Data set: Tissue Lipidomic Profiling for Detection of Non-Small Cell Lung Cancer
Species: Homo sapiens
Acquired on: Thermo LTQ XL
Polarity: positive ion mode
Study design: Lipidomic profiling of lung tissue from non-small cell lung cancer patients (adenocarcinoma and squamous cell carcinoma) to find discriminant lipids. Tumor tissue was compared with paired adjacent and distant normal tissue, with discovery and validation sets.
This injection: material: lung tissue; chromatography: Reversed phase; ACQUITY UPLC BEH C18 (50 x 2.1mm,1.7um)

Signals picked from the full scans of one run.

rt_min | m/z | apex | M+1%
11.47 | 742.5736 | 2.1e6 | -
11.47 | 647.6157 | 1.3e6 | -
11.47 | 774.6284 | 1.3e6 | -
11.47 | 783.6536 | 8.7e5 | -
11.47 | 705.5582 | 8.1e5 | -
11.47 | 665.5833 | 8.0e5 | -
11.49 | 633.5804 | 4.2e6 | -
11.49 | 866.5896 | 8.9e5 | -
11.50 | 848.6516 | 5.7e6 | -
11.52 | 270.3154 | 1.1e6 | -
11.54 | 848.6145 | 1.5e6 | -
11.54 | 757.5889 | 1.0e6 | -
11.56 | 849.6557 | 3.8e6 | -
11.56 | 782.6499 | 2.1e6 | -
11.56 | 830.6056 | 9.2e5 | -
11.56 | 295.2267 | 7.9e5 | -
11.58 | 670.6125 | 4.6e6 | -
11.58 | 652.6020 | 2.1e6 | 50
11.58 | 634.5842 | 2.0e6 | -
11.58 | 655.5654 | 7.6e5 | -
11.60 | 893.6816 | 2.0e6 | -
11.62 | 823.6392 | 4.6e6 | -
11.62 | 869.6073 | 1.5e6 | -
11.62 | 612.5923 | 1.0e6 | -
11.62 | 836.6648 | 8.3e5 | -
11.62 | 480.3086 | 7.9e5 | -
11.62 | 805.6409 | 7.7e5 | -
11.64 | 580.5658 | 3.9e6 | 47
11.64 | 620.5975 | 2.7e6 | 53
11.64 | 671.6164 | 2.3e6 | 33
11.64 | 789.5439 | 1.3e6 | -
11.64 | 894.6205 | 1.1e6 | -
11.64 | 563.5590 | 1.1e6 | -
11.64 | 166.0862 | 9.4e5 | -
11.64 | 820.6547 | 8.1e5 | -
11.66 | 798.5981 | 6.8e6 | -
11.66 | 892.6776 | 3.7e6 | -
11.66 | 629.5498 | 3.0e6 | 61
11.68 | 822.6361 | 8.2e6 | -
11.68 | 142.0862 | 7.9e5 | -
11.70 | 776.6604 | 3.5e6 | 16
11.70 | 868.6055 | 2.7e6 | -
11.70 | 872.6268 | 1.9e6 | -
11.72 | 562.5555 | 2.5e6 | -
11.72 | 620.5610 | 1.3e6 | -
11.72 | 171.1491 | 1.1e6 | -
11.72 | 226.1202 | 1.0e6 | -
11.72 | 279.1589 | 9.6e5 | -
11.72 | 120.0810 | 7.6e5 | -
11.74 | 102.0918 | 5.3e6 | -
11.76 | 804.5893 | 4.4e6 | 61
11.76 | 799.6035 | 3.1e6 | -
11.78 | 870.6210 | 1.0e7 | 56
11.78 | 875.6707 | 2.9e6 | -
11.78 | 128.0707 | 2.0e6 | -
11.78 | 802.5709 | 1.4e6 | -
11.78 | 878.6613 | 8.0e5 | -
11.80 | 442.4000 | 8.2e5 | -
11.80 | 389.3046 | 7.8e5 | -
11.82 | 763.2172 | 1.8e6 | -
11.82 | 628.6016 | 1.8e6 | 41
11.82 | 114.0664 | 1.2e6 | -
11.82 | 670.5805 | 1.1e6 | -
11.82 | 705.5566 | 8.9e5 | -
11.83 | 776.6634 | 2.3e6 | -
11.83 | 530.3241 | 1.4e6 | -
11.83 | 631.6218 | 1.0e6 | -
11.83 | 803.5754 | 8.6e5 | -
11.85 | 798.6358 | 7.3e6 | -
11.85 | 874.6676 | 5.7e6 | -
11.85 | 1135.7900 | 2.0e6 | -
11.85 | 269.2110 | 1.1e6 | -
11.85 | 1116.7763 | 8.9e5 | 66
11.87 | 762.2178 | 3.3e6 | -
11.87 | 646.5767 | 2.8e6 | 57
11.87 | 615.5904 | 1.3e6 | -
11.87 | 833.6533 | 9.2e5 | -
11.87 | 795.6373 | 9.0e5 | -
11.89 | 632.5972 | 3.8e6 | -
11.89 | 868.6692 | 2.1e6 | -
11.89 | 808.6907 | 8.4e5 | -
11.91 | 654.5796 | 1.2e6 | -
11.93 | 853.6774 | 2.6e6 | -
11.95 | 633.6024 | 1.6e6 | -
11.97 | 867.6660 | 7.1e6 | -
11.99 | 664.6219 | 5.2e6 | -
11.99 | 807.6846 | 5.1e6 | -
11.99 | 771.6064 | 2.7e6 | -
11.99 | 614.5866 | 2.1e6 | -
11.99 | 824.6148 | 1.5e6 | -
11.99 | 512.1973 | 1.5e6 | -
11.99 | 859.7160 | 1.2e6 | -
11.99 | 1136.7936 | 8.4e5 | -
12.01 | 606.5816 | 2.4e6 | -
12.01 | 833.6507 | 2.0e6 | 55
12.01 | 187.1526 | 7.7e5 | -
12.03 | 783.6347 | 9.1e5 | -
12.03 | 651.5321 | 7.7e5 | -
12.05 | 857.7098 | 6.7e6 | -
12.05 | 821.6505 | 2.7e6 | -
